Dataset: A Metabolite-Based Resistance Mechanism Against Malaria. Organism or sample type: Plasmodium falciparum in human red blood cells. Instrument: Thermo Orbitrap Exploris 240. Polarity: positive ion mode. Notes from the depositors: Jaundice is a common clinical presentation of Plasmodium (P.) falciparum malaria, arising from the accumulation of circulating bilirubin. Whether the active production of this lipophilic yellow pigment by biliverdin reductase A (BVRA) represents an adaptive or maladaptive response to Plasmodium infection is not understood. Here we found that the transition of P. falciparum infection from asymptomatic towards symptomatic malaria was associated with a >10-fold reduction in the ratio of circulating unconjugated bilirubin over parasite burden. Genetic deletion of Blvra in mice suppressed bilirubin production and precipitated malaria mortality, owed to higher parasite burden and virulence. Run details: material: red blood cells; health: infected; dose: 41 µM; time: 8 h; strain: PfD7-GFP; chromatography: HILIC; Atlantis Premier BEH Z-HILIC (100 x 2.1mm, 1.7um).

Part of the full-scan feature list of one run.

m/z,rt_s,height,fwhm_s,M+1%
194.081,51,3.0e5,7,-
184.096,51,2.7e5,4,-
272.112,51,2.5e5,6,-
331.209,51,2.3e5,5,-
249.169,51,2.2e5,4,-
479.204,51,1.9e5,6,-
207.159,51,1.7e5,4,-
438.259,51,1.3e5,5,-
231.159,51,1.2e5,3,-
624.170,51,9.9e4,9,-
481.217,51,9.2e4,6,-
347.182,51,8.5e4,5,-
370.279,51,8.3e4,7,-
180.102,51,8.1e4,13,-
540.233,51,7.9e4,6,-
436.186,51,7.2e4,4,-
508.207,51,6.6e4,7,-
318.167,51,4.7e5,4,-
296.243,51,4.0e5,5,-
200.164,51,3.9e5,6,14
377.170,51,3.0e5,6,25
248.107,51,2.6e5,4,-
320.164,51,1.5e5,4,-
307.247,51,1.1e5,5,-
422.228,51,1.1e5,5,-
356.264,51,1.0e5,5,-
312.149,51,7.6e4,5,-
542.249,51,7.1e4,7,-
224.091,52,5.7e5,5,-
299.139,52,4.3e5,6,16
471.175,52,4.0e5,5,18
316.117,52,3.8e5,4,-
295.211,52,3.0e5,4,-
599.249,52,2.7e5,6,37
647.270,52,2.7e5,7,40
273.167,52,2.6e5,4,-
408.249,52,2.1e5,4,-
186.149,52,1.8e5,6,-
262.122,52,1.8e5,4,-
242.102,52,1.6e5,7,-
240.086,52,1.4e5,9,-
312.238,52,1.4e5,5,-
496.207,52,1.1e5,6,-
647.234,52,1.1e5,7,-
230.175,52,1.0e5,8,-
405.165,52,1.0e5,8,-
257.222,52,7.8e4,5,-
393.165,53,6.0e5,5,20
172.133,53,4.0e5,12,12
378.202,53,3.1e5,6,19
342.212,53,2.9e5,4,-
355.126,53,2.6e5,6,-
356.227,53,2.1e5,4,-
528.233,53,2.1e5,6,35
631.275,53,2.1e5,6,34
328.196,53,1.8e5,4,-
198.149,53,1.7e5,5,-
450.357,53,1.5e5,4,33
421.160,53,1.4e5,5,-
285.123,53,1.4e5,6,-
216.159,53,1.4e5,5,-
629.259,53,1.3e5,4,-
237.133,53,1.2e5,4,-
371.100,53,1.2e5,5,-
524.202,53,1.1e5,6,-
240.123,53,1.1e5,5,-
385.173,53,1.0e5,4,-
228.123,53,9.1e4,6,-
615.244,53,8.3e4,11,-
448.341,53,7.8e4,5,-
210.112,54,6.1e5,6,14
298.185,54,5.0e5,5,-
386.326,54,4.6e5,5,-
398.326,54,3.7e5,4,28
244.118,54,3.1e5,5,-
268.175,54,3.1e5,4,-
312.201,54,2.7e5,6,-
281.195,54,2.5e5,4,-
412.341,54,2.4e5,5,-
424.244,54,1.8e5,4,-
422.326,54,1.5e5,4,-
494.191,54,1.4e5,6,-
286.274,54,1.4e5,5,-
183.149,54,1.1e5,7,-
407.181,54,1.1e5,8,-
342.248,54,1.1e5,4,-
116.107,54,1.0e5,23,-
243.206,54,9.9e4,5,-
313.118,54,9.3e4,5,-
480.176,54,8.2e4,5,-
489.313,54,6.8e4,4,-
372.310,55,4.1e5,4,-
253.164,55,3.7e5,4,-
214.253,55,3.5e5,6,-
193.143,55,3.1e5,4,-
274.128,55,2.1e5,4,-
512.202,55,1.9e5,5,-
349.139,55,1.7e5,8,-
298.222,55,1.7e5,4,-
326.217,55,1.6e5,6,-
254.159,55,1.5e5,5,-
467.300,55,1.1e5,4,-
215.125,55,1.1e5,7,-
228.159,55,7.2e4,6,-
117.091,55,6.8e4,6,-
363.154,56,5.6e5,6,-
209.138,56,5.4e5,4,-
288.289,56,5.2e5,5,-
391.149,56,4.9e5,4,-
200.237,56,3.4e5,4,-
608.384,56,3.2e5,3,-
223.154,56,3.0e5,5,-
287.080,56,2.8e5,8,-
214.107,56,2.7e5,6,-
282.191,56,2.6e5,5,-
267.180,56,2.3e5,5,-
652.410,56,2.1e5,4,-
212.164,56,2.0e5,8,-
317.149,56,1.9e5,7,-
423.176,56,1.7e5,5,-
377.134,56,1.5e5,6,-
238.165,56,1.5e5,4,-
426.321,56,1.5e5,4,-
381.165,56,1.3e5,5,-
409.160,56,1.1e5,6,-
232.118,56,8.0e4,9,-
328.232,57,5.0e5,4,-
258.097,57,4.5e5,7,-
344.208,57,4.4e5,6,-
133.086,57,4.2e5,8,-
190.979,57,4.2e5,4,-
289.118,57,4.2e5,3,-
326.198,57,3.5e5,3,-
246.170,57,3.5e5,3,-
177.112,57,3.5e5,8,-
327.201,57,3.2e5,3,-
125.107,57,2.9e5,4,-
230.247,57,2.8e5,5,-
170.117,57,2.8e5,7,-
347.123,57,2.6e5,6,-
139.123,57,2.6e5,4,-
285.210,57,2.6e5,6,-
314.181,57,2.5e5,3,-
122.096,57,2.4e5,4,-
202.180,57,2.4e5,8,-
182.985,57,2.3e5,7,-
239.156,57,2.2e5,5,-
216.195,57,2.2e5,4,-
316.211,57,2.1e5,5,-
188.128,57,1.8e5,5,-
230.102,57,1.8e5,4,-
188.164,57,1.7e5,3,-
260.185,57,1.6e5,5,-
222.149,57,1.6e5,6,-
228.232,57,1.6e5,3,-
174.055,57,1.6e5,10,-
272.185,57,1.2e5,6,-
246.097,57,1.0e5,5,-
208.133,57,1.0e5,9,-
286.089,57,9.7e4,5,-
274.201,57,9.7e4,8,-
200.091,57,9.3e4,8,-
223.988,57,7.0e4,8,-
194.117,58,5.8e5,8,-
186.981,58,4.3e5,7,-
102.127,58,2.9e5,8,-
185.983,58,2.7e5,7,-
181.988,58,2.0e5,7,-
243.279,58,1.6e5,4,-
794.442,58,1.5e5,3,-
167.012,58,1.5e5,6,-
140.961,58,1.1e5,5,-
125.986,58,1.1e5,6,-
139.988,58,9.1e4,8,-
757.250,59,4.1e5,4,-
841.556,59,3.8e5,5,-
184.144,59,2.0e5,4,-
97.076,59,1.8e5,14,-
756.999,59,8.0e4,7,-
800.047,59,8.0e4,4,-
730.691,59,6.9e4,5,-
890.646,60,6.3e5,4,-
890.763,60,5.7e5,5,-
757.301,60,5.6e5,4,-
890.587,60,5.6e5,4,-
841.166,60,5.5e5,5,147
757.401,60,4.9e5,4,-
797.317,60,4.8e5,5,-
796.895,60,4.7e5,5,-
841.611,60,4.4e5,5,-
890.823,60,4.1e5,4,-
757.451,60,4.0e5,4,-
841.111,60,4.0e5,5,227
890.882,60,3.7e5,6,-
796.841,60,3.5e5,5,-
721.287,60,2.7e5,4,-
757.502,60,2.4e5,4,-
799.421,60,2.0e5,5,-
890.469,60,1.7e5,5,-
891.060,60,1.6e5,4,-
